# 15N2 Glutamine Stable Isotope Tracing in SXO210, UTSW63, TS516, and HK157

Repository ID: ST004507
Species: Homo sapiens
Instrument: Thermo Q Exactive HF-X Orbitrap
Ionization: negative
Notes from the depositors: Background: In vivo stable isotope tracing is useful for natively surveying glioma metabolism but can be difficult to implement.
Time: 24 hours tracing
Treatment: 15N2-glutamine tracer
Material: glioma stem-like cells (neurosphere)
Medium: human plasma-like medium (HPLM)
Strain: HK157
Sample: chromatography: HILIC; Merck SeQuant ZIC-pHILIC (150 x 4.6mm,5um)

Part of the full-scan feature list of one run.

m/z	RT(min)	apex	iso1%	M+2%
291.131	7.86	1.5e5	-	-
336.909	7.86	1.3e5	-	-
278.950	7.86	1.3e5	-	-
394.868	7.86	1.1e5	-	-
168.993	7.86	1.1e5	-	-
720.062	7.86	1.1e5	-	-
109.041	7.86	1.1e5	-	-
456.984	7.86	8.7e4	-	-
86.025	7.86	7.5e4	-	-
392.871	7.86	7.4e4	-	-
598.013	7.86	7.4e4	-	-
270.798	7.86	7.3e4	-	-
350.886	7.86	7.2e4	-	-
613.987	7.86	6.5e4	-	-
168.032	7.86	6.4e4	-	-
430.988	7.86	4.9e4	-	-
139.015	7.86	4.7e4	-	-
229.112	7.86	4.0e4	-	-
205.018	7.88	7.3e5	10	-
218.995	7.88	3.8e5	-	-
662.103	7.88	1.9e5	-	-
220.992	7.88	1.8e5	-	-
276.953	7.88	1.7e5	-	-
156.001	7.88	1.5e5	-	-
262.976	7.88	1.5e5	-	-
334.913	7.88	1.4e5	-	-
320.935	7.88	1.2e5	-	-
134.047	7.88	9.1e4	-	-
371.072	7.88	9.0e4	-	-
126.031	7.88	8.6e4	-	-
121.944	7.88	8.2e4	-	-
327.013	7.88	6.3e4	-	-
115.015	7.88	6.2e4	-	-
298.752	7.88	6.2e4	-	-
410.842	7.88	5.4e4	-	-
562.037	7.88	5.2e4	-	-
120.035	7.88	4.5e4	-	-
313.113	7.90	5.8e5	13	-
167.044	7.90	3.0e5	-	-
230.040	7.90	2.0e5	-	-
227.065	7.90	1.4e5	-	-
143.071	7.90	1.4e5	-	-
319.027	7.90	1.2e5	-	-
156.999	7.90	1.2e5	-	-
168.985	7.90	1.1e5	-	-
329.087	7.90	9.4e4	-	-
136.991	7.90	9.3e4	-	-
318.938	7.90	8.9e4	-	-
132.923	7.90	7.1e4	-	-
158.989	7.90	7.0e4	-	-
243.039	7.90	5.0e4	-	-
349.023	7.90	5.0e4	-	-
156.994	7.90	4.0e4	-	-
119.947	7.92	1.9e5	-	-
183.018	7.92	7.1e4	-	-
135.030	7.92	4.8e4	-	-
87.047	7.92	3.9e4	-	-
156.991	7.94	6.4e5	-	-
74.025	7.94	4.4e5	-	-
168.985	7.94	1.2e5	-	-
173.957	7.94	1.1e5	-	-
146.966	7.94	6.7e4	-	-
252.039	7.94	6.1e4	-	-
141.048	7.94	4.2e4	-	-
183.005	7.94	3.7e4	-	-
113.036	7.96	5.0e5	-	-
76.970	7.96	1.9e5	-	-
181.072	7.96	3.6e4	-	-
299.098	7.98	2.1e5	-	-
134.047	7.98	6.9e4	-	-
132.043	7.98	6.6e4	-	-
226.961	7.98	5.2e4	-	-
328.925	7.98	4.9e4	-	-
94.998	7.98	4.2e4	-	-
114.020	8.00	4.6e5	-	-
285.082	8.00	3.7e5	-	-
224.022	8.00	1.7e5	-	-
216.024	8.00	1.6e5	-	-
204.979	8.00	1.6e5	-	-
316.880	8.00	8.6e4	-	-
74.962	8.00	8.0e4	-	-
313.931	8.00	6.2e4	-	-
243.029	8.00	4.4e4	-	-
232.925	8.02	4.3e5	-	-
116.972	8.02	3.0e5	-	-
209.934	8.02	2.8e5	14	-
153.028	8.02	2.0e5	-	-
213.049	8.02	1.9e5	-	-
111.020	8.02	1.7e5	-	-
173.957	8.02	1.6e5	-	-
305.012	8.02	1.4e5	-	-
288.909	8.02	1.3e5	-	-
174.955	8.02	1.0e5	-	-
242.052	8.02	1.0e5	-	-
181.010	8.02	9.9e4	-	-
287.912	8.02	7.9e4	-	-
212.929	8.02	6.7e4	-	-
233.924	8.02	6.0e4	-	-
105.019	8.02	5.7e4	-	-
212.075	8.02	5.2e4	-	-
238.911	8.02	5.0e4	-	-
235.031	8.02	5.0e4	-	-
204.971	8.02	4.6e4	-	-
286.912	8.04	3.7e5	-	-
231.018	8.04	1.9e5	-	-
232.979	8.04	1.4e5	-	-
311.110	8.04	7.7e4	-	-
262.955	8.04	6.0e4	-	-
246.981	8.04	4.1e4	-	-
268.902	8.04	4.0e4	-	-
214.975	8.04	4.0e4	-	-
234.922	8.04	3.8e4	-	-
222.937	8.04	3.6e4	-	-
101.042	8.04	3.5e4	-	-
195.051	8.05	7.4e5	6	-
154.947	8.05	3.9e5	-	-
131.048	8.05	7.9e4	-	-
220.945	8.05	6.9e4	-	-
340.925	8.05	6.5e4	-	-
156.028	8.05	5.2e4	-	-
254.961	8.05	5.1e4	-	-
170.013	8.05	4.8e4	-	-
155.947	8.05	4.7e4	-	-
292.892	8.05	3.9e4	-	-
144.975	8.05	3.6e4	-	-
235.954	8.07	2.3e5	-	-
95.980	8.07	1.0e5	-	-
305.045	8.07	9.6e4	-	-
168.986	8.07	9.2e4	-	-
242.986	8.07	6.7e4	-	-
261.036	8.07	5.2e4	-	-
182.032	8.09	1.2e5	-	-
275.054	8.09	9.9e4	-	-
189.077	8.09	7.3e4	-	-
282.034	8.09	5.9e4	-	-
154.928	8.09	5.5e4	-	-
140.986	8.09	5.1e4	-	-
147.030	8.09	4.9e4	-	-
154.966	8.09	4.8e4	-	-
403.989	8.09	4.6e4	-	-
118.952	8.09	4.1e4	-	-
215.092	8.09	3.7e4	-	-
277.051	8.09	3.5e4	-	-
306.178	8.11	4.4e5	17	-
122.985	8.11	3.6e5	-	-
244.059	8.11	2.6e5	-	-
384.961	8.11	1.4e5	-	-
178.973	8.11	1.2e5	-	-
204.988	8.11	6.4e4	-	-
182.021	8.11	6.0e4	-	-
152.012	8.11	5.9e4	-	-
94.998	8.11	3.6e4	-	-
128.036	8.13	7.1e5	-	-
87.045	8.13	6.6e5	-	-
203.067	8.13	4.6e5	-	-
154.026	8.13	3.8e5	-	-
218.036	8.13	3.4e5	-	-
182.059	8.13	3.3e5	-	-
161.994	8.13	1.7e5	-	-
284.099	8.13	1.7e5	-	-
231.060	8.13	1.2e5	-	-
278.001	8.13	1.2e5	-	-
220.033	8.13	1.0e5	-	-
549.081	8.13	9.6e4	-	-
224.844	8.13	9.3e4	-	-
231.099	8.13	8.8e4	-	-
388.015	8.13	8.7e4	-	-
85.004	8.13	6.9e4	-	-
185.057	8.13	6.4e4	-	-
111.009	8.13	6.2e4	-	-
185.118	8.13	6.2e4	-	-
241.012	8.13	5.1e4	-	-
159.078	8.13	4.9e4	-	-
146.000	8.13	4.4e4	-	-
160.949	8.13	4.2e4	-	-
156.030	8.13	4.2e4	-	-
307.075	8.15	6.5e5	-	-
288.066	8.15	4.1e5	-	-
254.079	8.15	3.2e5	15	-
102.056	8.15	3.1e5	-	-
366.015	8.15	3.0e5	-	-
350.041	8.15	2.3e5	-	-
346.056	8.15	2.0e5	-	-
181.016	8.15	1.9e5	-	-
228.099	8.15	1.9e5	-	-
210.089	8.15	1.9e5	-	-
76.520	8.15	1.7e5	-	-
160.007	8.15	1.5e5	-	-
511.125	8.15	1.3e5	-	-
673.100	8.15	1.2e5	-	-
489.143	8.15	9.4e4	-	-
403.556	8.15	9.1e4	-	-
76.521	8.15	8.9e4	-	-
260.089	8.15	8.8e4	-	-
292.085	8.15	6.5e4	-	-
112.052	8.15	6.2e4	-	-
533.108	8.15	5.2e4	-	-
223.994	8.15	5.0e4	-	-
304.061	8.15	4.7e4	-	-
543.115	8.15	4.6e4	-	-
